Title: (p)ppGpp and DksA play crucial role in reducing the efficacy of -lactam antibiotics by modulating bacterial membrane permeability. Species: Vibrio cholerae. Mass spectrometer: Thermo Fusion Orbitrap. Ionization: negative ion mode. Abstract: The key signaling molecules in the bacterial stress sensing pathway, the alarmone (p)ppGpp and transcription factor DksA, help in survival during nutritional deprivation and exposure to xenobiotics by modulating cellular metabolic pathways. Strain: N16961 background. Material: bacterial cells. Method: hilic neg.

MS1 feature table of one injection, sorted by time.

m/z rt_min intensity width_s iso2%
136.862 0.05 2.1e4 11 -
305.082 0.11 1.9e4 7 -
160.844 0.14 1.3e4 30 -
215.960 0.14 5.0e3 16 -
213.056 0.17 2.0e4 7 -
199.805 0.17 8.5e3 11 -
472.607 0.17 5.1e3 11 -
446.622 0.20 6.5e3 14 -
522.552 0.20 6.4e3 7 -
224.978 0.20 5.3e3 39 -
187.861 0.20 5.2e3 27 -
692.407 0.20 5.0e3 34 -
158.847 0.23 1.4e4 34 -
676.434 0.23 5.2e3 21 -
85.999 0.23 4.9e3 12 -
142.051 0.26 6.1e3 12 -
430.674 0.26 4.8e3 37 -
145.087 0.26 4.7e3 11 -
163.839 0.29 6.5e3 21 -
124.040 0.29 5.1e3 44 -
218.960 0.32 8.1e3 43 -
416.848 0.32 5.4e3 44 -
208.931 0.32 4.8e3 11 -
184.886 0.35 8.8e3 37 -
220.853 0.38 1.6e4 32 -
532.696 0.38 5.2e3 28 -
169.877 0.41 7.3e3 14 -
186.883 0.41 5.9e3 19 -
212.921 0.44 5.6e3 35 -
257.240 0.44 5.2e3 30 -
161.842 0.47 7.1e3 34 -
490.591 0.47 5.7e3 30 -
394.860 0.47 5.7e3 34 -
636.417 0.47 5.2e3 41 -
243.006 0.47 4.9e3 28 -
360.825 0.49 7.1e3 34 -
526.662 0.49 5.1e3 37 -
166.837 0.49 4.9e3 37 -
372.690 0.49 4.8e3 25 -
172.958 0.52 1.9e4 50 -
222.850 0.52 1.0e4 43 -
352.794 0.52 5.3e3 30 -
270.880 0.52 5.3e3 32 -
562.484 0.52 5.1e3 28 -
113.024 0.52 4.7e3 23 -
453.228 0.55 5.7e3 46 -
328.749 0.55 5.7e3 34 -
280.820 0.55 5.3e3 30 -
122.926 0.58 4.9e3 19 -
93.034 0.61 6.4e3 37 -
131.071 0.61 5.9e3 44 -
210.963 0.61 5.2e3 32 -
262.848 0.61 5.2e3 25 -
556.740 0.61 4.9e3 12 -
340.767 0.61 4.7e3 12 -
296.882 0.64 6.4e3 25 -
143.991 0.64 4.8e3 18 -
504.607 0.64 4.6e3 32 -
458.763 0.67 7.0e3 19 -
838.247 0.67 6.2e3 27 -
354.752 0.67 5.7e3 30 -
652.519 0.67 5.3e3 19 -
578.586 0.67 4.9e3 30 -
294.924 0.70 5.5e3 32 -
334.784 0.70 5.0e3 28 -
492.589 0.73 6.1e3 32 -
336.781 0.73 5.9e3 23 -
129.976 0.76 7.2e3 32 -
386.666 0.76 5.3e3 7 -
207.139 0.76 4.7e3 41 -
281.121 0.79 8.9e3 12 -
171.947 0.79 6.6e3 9 -
308.940 0.79 5.9e3 46 -
598.478 0.79 5.5e3 25 -
416.658 0.79 5.3e3 32 -
648.525 0.79 4.7e3 30 -
117.929 0.82 2.7e4 11 -
143.915 0.82 1.5e4 11 -
194.906 0.82 1.3e4 7 -
114.934 0.82 1.2e4 11 -
213.880 0.82 1.1e4 12 -
100.933 0.82 1.0e4 7 -
118.927 0.82 8.1e3 9 -
177.903 0.82 7.2e3 11 -
169.877 0.82 6.9e3 18 -
255.822 0.85 4.8e4 5 -
489.278 0.85 4.5e4 7 -
257.819 0.85 4.4e4 5 -
115.921 0.85 2.4e4 11 -
437.177 0.88 4.5e4 5 -
385.102 0.88 4.0e4 5 -
661.439 0.88 3.0e4 7 -
367.232 0.88 2.3e4 5 -
395.130 0.91 4.2e4 7 -
153.869 0.91 4.2e4 11 -
441.253 0.91 3.9e4 7 -
425.258 0.91 3.2e4 7 -
279.164 0.91 3.0e4 7 -
155.866 0.91 2.4e4 11 -
672.456 0.94 4.8e4 7 -
307.159 0.94 4.6e4 7 -
686.471 0.94 3.8e4 7 -
309.154 0.94 3.2e4 7 -
843.480 0.94 2.6e4 7 -
689.477 0.94 2.2e4 7 -
685.464 0.94 1.6e4 7 -
404.219 0.94 1.5e4 7 -
731.486 0.97 4.9e4 7 -
743.488 0.97 3.8e4 7 -
845.659 0.97 2.2e4 12 -
801.492 0.97 1.3e4 7 -
255.196 1.03 4.1e4 11 -
337.236 1.05 4.8e4 7 -
617.419 1.05 3.5e4 9 -
273.207 1.05 3.1e4 7 -
473.385 1.05 2.8e4 7 -
315.254 1.05 2.3e4 9 -
211.134 1.09 4.1e4 11 -
327.150 1.09 3.7e4 7 -
221.155 1.09 3.6e4 11 -
329.166 1.09 2.1e4 7 -
683.416 1.09 1.4e4 9 -
197.155 1.12 4.8e4 7 -
240.059 1.12 4.5e4 11 -
347.244 1.12 4.3e4 7 -
287.223 1.12 3.9e4 9 -
313.239 1.12 2.7e4 14 -
270.208 1.15 4.7e4 5 -
395.317 1.15 3.2e4 5 -
395.244 1.15 3.1e4 5 -
565.220 1.15 2.1e4 7 -
225.150 1.15 1.8e4 7 -
169.087 1.17 1.9e4 9 -
445.187 1.20 3.9e4 7 -
155.866 1.20 2.8e4 9 -
132.900 1.20 2.5e4 7 -
285.207 1.20 2.3e4 7 -
137.918 1.20 2.2e4 7 -
567.235 1.20 2.0e4 7 -
113.061 1.20 1.9e4 14 -
137.892 1.20 1.7e4 7 -
99.045 1.20 1.5e4 21 -
315.145 1.20 9.6e3 12 -
313.166 1.20 8.2e3 9 -
373.187 1.20 7.4e3 11 -
329.153 1.20 7.3e3 16 -
118.931 1.23 4.7e4 11 -
505.208 1.23 4.2e4 9 -
146.025 1.23 4.0e4 9 -
870.533 1.23 2.9e4 5 -
673.463 1.23 2.4e4 9 -
155.071 1.23 2.1e4 9 -
317.161 1.23 2.0e4 9 -
185.082 1.23 2.0e4 7 -
115.004 1.23 1.7e4 7 -
199.134 1.23 1.7e4 11 -
129.019 1.23 1.6e4 9 -
339.145 1.23 1.3e4 7 -
686.973 1.23 1.2e4 7 -
141.092 1.23 1.2e4 12 -
312.172 1.23 9.6e3 9 -
283.192 1.23 9.2e3 9 -
114.019 1.23 8.9e3 34 -
241.145 1.23 8.7e3 7 -
329.161 1.23 8.4e3 11 -
201.113 1.23 8.1e3 12 -
303.145 1.23 6.7e3 11 -
289.129 1.23 5.3e3 7 -
200.093 1.26 4.7e4 7 -
744.482 1.26 2.6e4 7 -
732.483 1.26 2.4e4 5 -
453.227 1.26 1.9e4 11 -
758.498 1.26 1.8e4 7 -
467.244 1.26 1.5e4 32 -
259.155 1.26 1.4e4 11 -
363.203 1.26 1.4e4 7 -
317.197 1.26 1.2e4 7 -
257.140 1.26 1.2e4 9 -
289.166 1.26 1.1e4 9 -
375.203 1.26 9.9e3 7 -
85.029 1.26 8.6e3 39 -
227.129 1.26 8.0e3 9 -
359.208 1.26 7.4e3 9 -
331.176 1.26 6.9e3 12 -
259.119 1.26 6.6e3 9 -
115.040 1.29 4.8e4 9 -
812.486 1.29 3.9e4 11 -
784.454 1.29 3.8e4 9 -
772.454 1.29 2.9e4 9 -
177.056 1.29 2.6e4 9 -
185.118 1.29 2.0e4 11 -
369.192 1.29 1.6e4 7 -
770.438 1.29 1.5e4 9 -
257.176 1.29 1.5e4 12 -
198.041 1.29 1.4e4 11 -
674.477 1.32 4.7e4 9 -
730.503 1.32 4.2e4 7 -
664.484 1.32 3.7e4 7 -
145.087 1.32 1.9e4 5 -
159.103 1.32 1.3e4 14 -
